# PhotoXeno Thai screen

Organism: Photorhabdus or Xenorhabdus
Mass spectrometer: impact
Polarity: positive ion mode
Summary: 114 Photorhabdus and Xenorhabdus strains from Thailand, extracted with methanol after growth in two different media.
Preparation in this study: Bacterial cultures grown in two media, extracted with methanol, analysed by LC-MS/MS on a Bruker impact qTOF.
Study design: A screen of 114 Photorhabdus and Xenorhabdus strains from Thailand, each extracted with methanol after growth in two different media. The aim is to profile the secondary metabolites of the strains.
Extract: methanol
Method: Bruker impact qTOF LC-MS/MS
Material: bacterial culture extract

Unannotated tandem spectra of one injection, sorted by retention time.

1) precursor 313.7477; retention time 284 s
productMz = { 100.075, 114.090, 115.094, 142.086, 143.089, 150.129, 171.149, 185.165, 186.169, 188.176, 189.179, 196.133, 213.160, 214.163, 220.168, 227.175, 301.260, 313.752 };
i = { 2, 100, 6, 98, 8, 6, 6, 19, 3, 27, 3, 10, 45, 6, 7, 6, 11, 10 };

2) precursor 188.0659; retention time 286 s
productMz = { 97.966, 109.100, 112.084, 118.064, 126.102, 129.103, 132.102, 137.107, 138.056, 143.073, 144.080, 144.113, 146.061, 154.096, 162.125, 163.088, 170.059, 188.069 };
i = { 23, 27, 25, 83, 37, 23, 30, 100, 25, 25, 24, 29, 81, 28, 24, 28, 38, 82 };

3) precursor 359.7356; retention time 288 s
productMz = { 112.086, 115.086, 120.080, 126.102, 140.081, 166.086, 230.165, 239.186, 253.166, 256.213, 284.208, 286.206, 286.708, 287.208, 301.235, 330.216, 351.227, 359.740 };
i = { 3, 2, 6, 5, 1, 3, 3, 2, 2, 2, 2, 29, 7, 1, 2, 2, 1, 100 };

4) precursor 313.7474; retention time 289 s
productMz = { 114.091, 115.093, 120.080, 128.069, 131.048, 142.086, 143.088, 150.129, 171.149, 185.165, 188.175, 196.133, 213.159, 214.163, 220.167, 227.176, 301.260, 313.752 };
i = { 100, 5, 17, 4, 5, 88, 8, 6, 6, 26, 29, 8, 48, 8, 7, 6, 10, 9 };

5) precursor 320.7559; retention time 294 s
productMz = { 100.111, 103.122, 114.090, 115.093, 128.107, 142.086, 143.088, 151.039, 156.101, 185.165, 188.176, 196.133, 202.191, 213.160, 227.175, 259.060, 315.275, 320.759 };
i = { 10, 5, 100, 7, 5, 75, 7, 5, 4, 12, 9, 8, 18, 28, 14, 10, 7, 10 };

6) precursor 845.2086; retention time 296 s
productMz = { 97.027, 126.054, 136.061, 137.064, 144.065, 232.082, 348.070, 349.074, 350.075, 410.026, 540.034, 541.038, 633.209, 845.214 };
i = { 3, 2, 72, 5, 1, 1, 100, 11, 2, 5, 8, 1, 2, 5 };

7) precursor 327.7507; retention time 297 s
productMz = { 104.052, 114.090, 118.068, 120.081, 128.070, 133.031, 142.086, 150.058, 159.091, 171.150, 185.165, 199.143, 213.161, 227.174, 230.197, 250.144, 312.229, 326.247 };
i = { 23, 100, 21, 11, 14, 25, 82, 42, 18, 31, 47, 18, 60, 12, 21, 17, 25, 49 };

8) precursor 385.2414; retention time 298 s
productMz = { 114.090, 124.086, 134.027, 136.974, 142.085, 201.052, 212.150, 213.160, 214.989, 229.152, 248.973, 295.063, 308.973, 326.243, 326.985, 345.753, 346.254, 379.247 };
i = { 16, 15, 44, 66, 22, 16, 100, 21, 40, 16, 17, 18, 22, 20, 16, 52, 18, 29 };

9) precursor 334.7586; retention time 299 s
productMz = { 100.075, 114.090, 115.094, 131.128, 142.086, 143.089, 185.165, 186.168, 188.176, 196.134, 213.161, 214.164, 227.176, 230.198, 231.200, 326.245, 327.248, 334.763 };
i = { 5, 100, 6, 5, 85, 6, 42, 5, 2, 2, 50, 6, 2, 18, 2, 45, 8, 15 };

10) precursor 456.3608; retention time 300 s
productMz = { 104.051, 112.085, 114.091, 120.080, 142.085, 159.092, 185.167, 188.070, 200.139, 228.136, 229.154, 334.764, 343.281, 375.087, 400.252, 400.755, 453.268, 456.364 };
i = { 40, 43, 100, 43, 68, 33, 36, 34, 54, 34, 63, 32, 93, 43, 43, 44, 34, 84 };

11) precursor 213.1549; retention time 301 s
productMz = { 96.042, 98.059, 99.092, 114.090, 121.028, 121.075, 122.041, 128.065, 129.065, 130.063, 133.099, 135.092, 154.076, 169.066, 183.148, 187.087, 198.092, 211.142 };
i = { 12, 27, 11, 28, 100, 11, 13, 12, 16, 17, 14, 17, 21, 13, 22, 13, 11, 19 };

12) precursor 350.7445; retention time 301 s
productMz = { 100.111, 114.091, 115.092, 118.067, 120.080, 142.086, 185.165, 188.071, 213.159, 227.177, 245.136, 246.192, 262.169, 326.244, 327.248, 343.281, 344.284, 350.749 };
i = { 49, 100, 7, 24, 16, 89, 34, 6, 43, 6, 7, 6, 10, 28, 7, 22, 7, 19 };

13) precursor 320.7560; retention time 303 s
productMz = { 100.111, 101.113, 114.090, 128.106, 142.086, 143.088, 156.101, 157.136, 185.164, 188.176, 196.133, 199.180, 202.192, 213.160, 227.175, 301.261, 318.165, 320.760 };
i = { 84, 5, 97, 20, 100, 11, 17, 6, 19, 30, 10, 7, 13, 43, 27, 7, 27, 22 };

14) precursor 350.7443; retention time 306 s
productMz = { 114.091, 115.093, 118.068, 119.071, 120.064, 142.086, 173.042, 185.165, 213.162, 217.137, 218.139, 230.197, 245.132, 326.248, 336.650, 343.282, 344.286, 350.749 };
i = { 41, 3, 100, 7, 5, 36, 6, 7, 10, 32, 3, 10, 12, 7, 6, 61, 9, 15 };

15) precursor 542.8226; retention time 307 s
productMz = { 200.138, 214.122, 228.136, 243.101, 286.207, 290.152, 327.135, 341.217, 379.247, 379.747, 380.249, 443.198, 492.788, 493.289, 494.783, 503.702, 540.299, 542.827 };
i = { 15, 11, 24, 20, 9, 11, 100, 24, 64, 64, 9, 9, 17, 9, 10, 10, 13, 15 };

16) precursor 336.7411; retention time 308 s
productMz = { 99.044, 100.111, 111.043, 114.091, 118.068, 122.064, 128.106, 133.086, 142.086, 156.101, 185.165, 199.180, 213.161, 227.175, 230.198, 326.246, 333.228, 334.172 };
i = { 6, 30, 6, 100, 9, 9, 8, 15, 78, 7, 27, 14, 28, 16, 20, 22, 6, 6 };

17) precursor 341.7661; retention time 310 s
productMz = { 100.111, 114.090, 115.094, 128.107, 131.128, 142.086, 143.089, 156.101, 185.165, 199.180, 213.161, 227.176, 230.197, 244.213, 326.246, 340.179, 340.261, 341.771 };
i = { 21, 100, 7, 16, 4, 84, 6, 11, 23, 21, 28, 24, 17, 6, 20, 7, 27, 17 };

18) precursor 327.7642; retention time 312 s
productMz = { 100.111, 101.114, 114.091, 128.106, 133.085, 142.086, 144.077, 156.102, 185.165, 188.176, 199.181, 202.191, 210.149, 213.160, 227.176, 241.191, 315.276, 327.768 };
i = { 100, 9, 56, 41, 10, 56, 7, 41, 8, 27, 18, 8, 12, 13, 32, 8, 10, 17 };

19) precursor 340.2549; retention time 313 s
productMz = { 100.075, 100.111, 101.114, 114.090, 115.093, 128.106, 129.109, 131.129, 142.086, 143.089, 156.101, 185.165, 188.175, 199.180, 213.163, 227.176, 230.197, 326.251 };
i = { 4, 100, 6, 87, 5, 26, 2, 3, 34, 2, 9, 9, 2, 4, 8, 5, 8, 3 };

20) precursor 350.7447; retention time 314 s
productMz = { 100.111, 104.052, 114.091, 118.069, 120.080, 129.101, 130.063, 141.068, 142.085, 151.983, 159.043, 159.093, 173.042, 188.071, 217.137, 225.093, 338.664, 343.281 };
i = { 23, 8, 30, 28, 9, 8, 10, 8, 18, 9, 9, 21, 100, 8, 19, 8, 10, 26 };

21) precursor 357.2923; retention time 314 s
productMz = { 99.043, 100.111, 101.114, 111.044, 114.091, 118.068, 128.106, 131.129, 133.085, 142.086, 156.101, 173.041, 185.165, 213.160, 227.175, 245.142, 262.169, 343.283 };
i = { 10, 100, 8, 5, 80, 18, 29, 4, 8, 36, 9, 11, 5, 7, 5, 5, 7, 4 };

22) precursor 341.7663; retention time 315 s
productMz = { 100.111, 101.114, 114.090, 115.094, 128.106, 131.128, 142.086, 143.089, 156.102, 185.165, 199.180, 213.161, 227.176, 230.197, 244.213, 326.245, 340.260, 341.771 };
i = { 100, 6, 63, 4, 13, 3, 54, 4, 9, 22, 8, 24, 13, 8, 5, 16, 18, 17 };

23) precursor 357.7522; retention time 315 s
productMz = { 100.111, 114.090, 118.068, 122.064, 128.106, 133.085, 142.086, 156.101, 185.165, 199.180, 213.160, 227.175, 245.140, 262.170, 326.243, 340.259, 343.282, 357.757 };
i = { 100, 44, 28, 10, 24, 20, 40, 17, 17, 9, 20, 10, 9, 8, 9, 17, 8, 14 };

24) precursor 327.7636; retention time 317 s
productMz = { 100.111, 101.114, 114.091, 128.107, 129.069, 142.086, 156.101, 159.091, 185.165, 188.176, 199.180, 202.192, 210.148, 213.160, 224.037, 227.175, 326.245, 327.767 };
i = { 100, 5, 39, 28, 5, 43, 32, 9, 6, 11, 8, 9, 7, 17, 6, 20, 11, 14 };

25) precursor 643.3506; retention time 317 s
productMz = { 133.060, 199.143, 227.139, 298.176, 299.181, 411.261, 612.848, 613.350, 613.851, 614.351, 626.332, 626.824, 634.843, 635.343, 635.410, 635.845, 636.347, 643.357 };
i = { 5, 4, 21, 25, 5, 3, 19, 11, 7, 3, 7, 4, 100, 66, 3, 30, 10, 30 };

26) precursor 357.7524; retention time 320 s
productMz = { 100.111, 114.090, 118.068, 119.071, 128.106, 142.086, 156.102, 213.162, 217.137, 227.176, 230.197, 231.152, 245.132, 259.148, 340.260, 343.282, 344.286, 357.757 };
i = { 65, 37, 100, 6, 11, 36, 8, 7, 22, 7, 9, 14, 8, 7, 7, 50, 8, 23 };

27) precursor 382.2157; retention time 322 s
productMz = { 99.043, 100.051, 100.111, 111.043, 122.064, 129.055, 131.069, 133.085, 142.086, 144.077, 155.071, 166.090, 177.112, 188.104, 213.160, 286.206, 379.245, 379.747 };
i = { 39, 14, 11, 22, 36, 13, 14, 100, 15, 29, 19, 18, 24, 12, 11, 17, 47, 27 };

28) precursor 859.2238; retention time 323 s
productMz = { 97.027, 126.054, 136.061, 137.064, 232.083, 348.071, 349.073, 350.076, 410.026, 540.035, 541.037, 647.225, 859.229 };
i = { 2, 2, 72, 4, 2, 100, 11, 2, 4, 8, 1, 2, 5 };

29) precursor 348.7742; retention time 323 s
productMz = { 100.111, 101.114, 114.091, 128.106, 142.086, 156.101, 185.165, 199.181, 213.162, 227.177, 230.198, 241.192, 244.213, 326.247, 340.261, 343.282, 344.285, 348.779 };
i = { 100, 7, 31, 25, 26, 18, 10, 13, 8, 14, 6, 4, 6, 4, 14, 22, 3, 10 };

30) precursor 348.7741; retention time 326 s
productMz = { 100.111, 101.114, 114.091, 128.106, 131.128, 142.086, 156.102, 185.165, 199.180, 213.161, 227.176, 230.197, 244.213, 326.246, 340.260, 341.264, 343.281, 348.779 };
i = { 100, 6, 45, 29, 3, 34, 21, 12, 16, 12, 19, 7, 7, 6, 21, 4, 19, 17 };

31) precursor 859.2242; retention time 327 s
productMz = { 97.027, 126.055, 136.061, 137.063, 232.083, 348.070, 349.073, 350.075, 410.026, 540.034, 541.037, 647.225, 859.229 };
i = { 2, 2, 73, 4, 2, 100, 11, 2, 4, 7, 2, 2, 5 };

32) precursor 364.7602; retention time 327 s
productMz = { 100.111, 101.114, 102.066, 114.091, 118.068, 124.080, 128.107, 133.085, 142.086, 156.101, 185.165, 199.181, 213.160, 227.175, 262.171, 340.260, 357.297, 364.763 };
i = { 100, 8, 6, 23, 13, 7, 27, 11, 21, 23, 7, 16, 7, 14, 8, 13, 12, 12 };

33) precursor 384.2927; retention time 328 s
productMz = { 100.111, 102.067, 114.091, 124.080, 133.085, 134.027, 142.086, 146.093, 155.098, 177.112, 185.165, 213.161, 326.243, 343.282, 348.778, 349.281, 357.298, 371.313 };
i = { 15, 45, 22, 27, 100, 13, 21, 12, 17, 28, 20, 22, 33, 10, 28, 9, 10, 8 };

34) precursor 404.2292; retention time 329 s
productMz = { 99.042, 111.043, 122.065, 131.070, 133.085, 144.077, 155.069, 166.090, 177.112, 188.103, 210.118, 219.123, 221.139, 232.129, 263.152, 400.250, 400.752, 401.253 };
i = { 15, 19, 25, 10, 100, 51, 11, 37, 37, 28, 11, 7, 10, 8, 7, 14, 12, 7 };

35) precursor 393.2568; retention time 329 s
productMz = { 124.080, 133.085, 144.077, 155.099, 159.092, 166.090, 177.112, 188.071, 188.103, 205.097, 210.116, 221.138, 243.174, 299.214, 299.714, 300.203, 362.730, 393.255 };
i = { 10, 100, 67, 12, 15, 50, 41, 20, 26, 9, 9, 13, 9, 59, 24, 9, 9, 43 };

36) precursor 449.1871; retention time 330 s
productMz = { 95.059, 99.044, 104.052, 122.063, 126.101, 129.053, 133.086, 136.061, 142.086, 152.058, 159.092, 177.113, 188.071, 188.093, 201.054, 215.104, 225.090, 297.076 };
i = { 24, 66, 56, 28, 34, 32, 100, 30, 23, 26, 29, 28, 45, 23, 71, 29, 34, 70 };

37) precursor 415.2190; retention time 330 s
productMz = { 104.054, 131.048, 133.084, 134.027, 149.023, 177.113, 290.707, 314.202, 322.214, 357.151, 379.244, 384.240, 399.666, 400.170, 406.232, 406.733, 407.239, 407.741 };
i = { 15, 19, 40, 68, 74, 17, 15, 18, 20, 13, 15, 17, 100, 24, 59, 45, 47, 24 };

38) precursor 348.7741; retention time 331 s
productMz = { 100.111, 101.114, 114.090, 128.106, 131.128, 142.086, 143.089, 156.102, 185.165, 199.181, 213.160, 227.177, 244.213, 326.245, 340.261, 341.264, 343.282, 348.779 };
i = { 100, 6, 26, 14, 2, 22, 2, 11, 10, 8, 10, 12, 8, 4, 16, 3, 6, 11 };

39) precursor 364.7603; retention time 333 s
productMz = { 100.111, 114.091, 118.068, 119.071, 128.107, 134.027, 142.086, 156.101, 173.043, 217.137, 227.175, 231.152, 244.212, 259.148, 343.281, 357.297, 358.301, 364.764 };
i = { 91, 31, 100, 6, 19, 58, 22, 14, 16, 14, 10, 18, 6, 9, 14, 44, 8, 20 };

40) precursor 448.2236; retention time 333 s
productMz = { 111.044, 133.086, 150.058, 201.055, 243.065, 279.067, 297.076, 298.080, 299.082, 379.246, 379.745, 392.253, 437.238, 444.758, 445.220, 445.724, 446.249, 448.228 };
i = { 2, 4, 5, 4, 2, 1, 35, 8, 1, 1, 1, 1, 4, 1, 3, 2, 2, 100 };

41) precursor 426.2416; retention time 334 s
productMz = { 133.085, 144.076, 159.091, 166.090, 177.112, 188.070, 188.104, 205.097, 215.107, 232.131, 271.141, 280.174, 286.206, 324.167, 336.214, 336.715, 379.246, 379.747 };
i = { 64, 36, 25, 28, 23, 35, 21, 15, 29, 16, 13, 15, 23, 13, 100, 38, 94, 38 };

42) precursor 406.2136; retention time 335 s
productMz = { 102.066, 111.072, 120.083, 124.080, 131.070, 133.085, 134.088, 141.089, 146.093, 155.099, 168.107, 177.112, 178.116, 199.125, 221.139, 393.685, 402.252, 406.217 };
i = { 48, 8, 3, 33, 4, 100, 5, 4, 12, 32, 4, 33, 4, 6, 8, 3, 5, 5 };

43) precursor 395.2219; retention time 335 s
productMz = { 100.111, 109.075, 112.086, 126.101, 159.092, 185.165, 188.071, 196.109, 205.097, 213.135, 253.165, 284.209, 298.223, 300.204, 307.211, 326.244, 392.252, 393.243 };
i = { 6, 8, 6, 6, 17, 5, 21, 8, 10, 8, 8, 5, 5, 6, 100, 7, 5, 25 };

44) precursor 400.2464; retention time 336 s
productMz = { 109.075, 112.087, 159.092, 168.113, 188.070, 196.108, 205.097, 213.135, 242.164, 251.170, 253.166, 284.208, 298.224, 307.211, 307.712, 308.213, 343.246, 400.251 };
i = { 2, 1, 3, 1, 4, 2, 2, 3, 1, 2, 1, 1, 1, 22, 7, 1, 1, 100 };

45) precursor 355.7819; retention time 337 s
productMz = { 100.111, 101.114, 114.090, 128.106, 142.086, 156.101, 185.165, 199.181, 213.162, 213.196, 227.177, 230.198, 241.192, 244.214, 340.263, 343.282, 354.276, 355.786 };
i = { 100, 6, 13, 23, 11, 16, 3, 11, 2, 2, 10, 3, 4, 5, 6, 2, 7, 9 };

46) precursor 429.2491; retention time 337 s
productMz = { 102.066, 124.080, 133.085, 146.093, 155.098, 177.112, 215.107, 232.133, 250.144, 251.147, 336.216, 336.717, 379.245, 379.748, 408.185, 425.211, 426.214, 429.255 };
i = { 12, 10, 31, 5, 6, 12, 7, 7, 11, 12, 16, 6, 19, 5, 7, 24, 11, 100 };

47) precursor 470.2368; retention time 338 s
productMz = { 133.085, 215.106, 232.134, 250.143, 345.227, 355.786, 390.156, 428.781, 438.268, 438.769, 439.270, 449.192, 450.195, 459.252, 462.197, 463.274, 468.237, 470.242 };
i = { 3, 3, 2, 4, 2, 2, 2, 2, 17, 9, 3, 14, 4, 3, 3, 3, 4, 100 };

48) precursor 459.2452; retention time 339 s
productMz = { 99.043, 111.043, 133.085, 144.112, 177.111, 188.071, 189.134, 190.140, 252.126, 286.207, 296.152, 379.245, 379.747, 392.253, 421.256, 421.756, 457.220, 457.268 };
i = { 7, 12, 39, 13, 12, 8, 100, 10, 11, 12, 7, 15, 11, 7, 10, 12, 9, 8 };

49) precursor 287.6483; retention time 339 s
productMz = { 120.084, 126.084, 128.117, 129.070, 141.089, 149.086, 150.095, 154.060, 157.065, 158.068, 159.044, 170.140, 215.107, 216.111, 220.107, 222.124, 238.118, 281.172 };
i = { 100, 17, 7, 10, 67, 6, 26, 7, 65, 10, 28, 7, 30, 7, 7, 11, 6, 12 };

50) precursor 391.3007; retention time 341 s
productMz = { 100.112, 114.091, 120.080, 133.031, 142.086, 185.165, 213.161, 227.175, 285.228, 285.689, 326.245, 340.260, 343.282, 355.788, 378.730, 379.233, 389.116, 391.305 };
i = { 19, 88, 12, 44, 100, 39, 43, 12, 13, 17, 58, 13, 24, 26, 42, 22, 39, 16 };

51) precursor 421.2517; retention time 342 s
productMz = { 149.059, 158.045, 159.044, 175.071, 176.056, 176.070, 215.107, 232.133, 233.117, 250.144, 251.147, 274.071, 348.144, 372.144, 390.155, 407.181, 408.167, 421.256 };
i = { 5, 3, 6, 3, 5, 5, 24, 54, 12, 100, 8, 6, 4, 5, 13, 36, 18, 4 };

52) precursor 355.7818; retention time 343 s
productMz = { 100.074, 100.111, 101.114, 114.091, 128.106, 142.086, 156.101, 185.164, 199.181, 213.160, 213.195, 227.176, 228.181, 241.192, 244.213, 340.259, 341.265, 354.279 };
i = { 1, 100, 7, 14, 20, 8, 14, 5, 9, 6, 2, 9, 1, 5, 7, 11, 2, 6 };

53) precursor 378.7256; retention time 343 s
productMz = { 95.059, 100.074, 112.086, 115.086, 159.091, 170.092, 188.071, 196.133, 205.098, 220.143, 229.148, 233.164, 256.167, 283.174, 285.690, 286.193, 300.202, 378.730 };
i = { 2, 2, 3, 3, 9, 3, 11, 2, 3, 8, 28, 2, 2, 2, 38, 11, 3, 100 };

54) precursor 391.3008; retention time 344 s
productMz = { 100.111, 114.090, 142.086, 160.108, 185.164, 213.160, 227.177, 229.148, 230.196, 285.229, 285.690, 326.244, 327.246, 343.280, 344.282, 378.730, 379.233, 391.305 };
i = { 14, 85, 100, 8, 45, 45, 9, 8, 9, 12, 17, 72, 14, 21, 8, 52, 14, 30 };

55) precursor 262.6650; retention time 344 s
productMz = { 114.099, 120.080, 126.079, 129.068, 132.078, 142.158, 143.075, 152.069, 154.098, 157.065, 162.115, 173.074, 175.116, 207.078, 223.145, 224.085, 225.090, 261.131 };
i = { 18, 24, 18, 29, 23, 17, 24, 18, 17, 100, 19, 28, 18, 22, 21, 24, 62, 20 };

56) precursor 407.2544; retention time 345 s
productMz = { 142.086, 159.046, 159.076, 188.070, 213.160, 215.107, 232.132, 233.118, 250.143, 274.069, 314.221, 314.723, 373.178, 374.161, 385.246, 390.156, 391.185, 407.258 };
i = { 18, 8, 8, 12, 11, 39, 28, 22, 44, 9, 21, 9, 16, 15, 8, 12, 16, 100 };

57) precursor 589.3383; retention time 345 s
productMz = { 133.085, 175.096, 177.113, 195.123, 221.139, 261.069, 262.078, 287.150, 327.200, 359.001, 378.730, 425.189, 503.204, 567.219, 568.226, 587.058, 587.243, 589.345 };
i = { 100, 10, 33, 10, 10, 11, 12, 12, 10, 11, 14, 12, 11, 11, 12, 66, 10, 18 };

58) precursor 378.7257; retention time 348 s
productMz = { 95.059, 112.086, 115.085, 159.092, 170.093, 188.070, 205.097, 220.143, 229.148, 233.163, 255.182, 256.166, 282.191, 285.690, 286.192, 286.692, 300.204, 378.730 };
i = { 2, 2, 2, 6, 2, 10, 3, 7, 18, 3, 1, 3, 1, 37, 10, 2, 4, 100 };

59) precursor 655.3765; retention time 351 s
productMz = { 95.048, 111.043, 113.058, 131.070, 133.085, 134.088, 155.069, 177.112, 195.122, 199.096, 239.149, 283.175, 287.150, 327.202, 425.192, 644.361, 652.343, 652.848 };
i = { 7, 7, 6, 6, 100, 8, 8, 30, 6, 6, 8, 6, 7, 6, 12, 6, 13, 7 };

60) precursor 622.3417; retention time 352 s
productMz = { 131.069, 133.086, 177.113, 239.146, 243.120, 287.151, 379.247, 393.208, 399.761, 414.267, 421.762, 435.294, 435.798, 437.237, 481.269, 618.332, 618.835, 622.347 };
i = { 32, 100, 62, 29, 37, 54, 30, 28, 28, 34, 37, 51, 29, 28, 33, 33, 37, 82 };
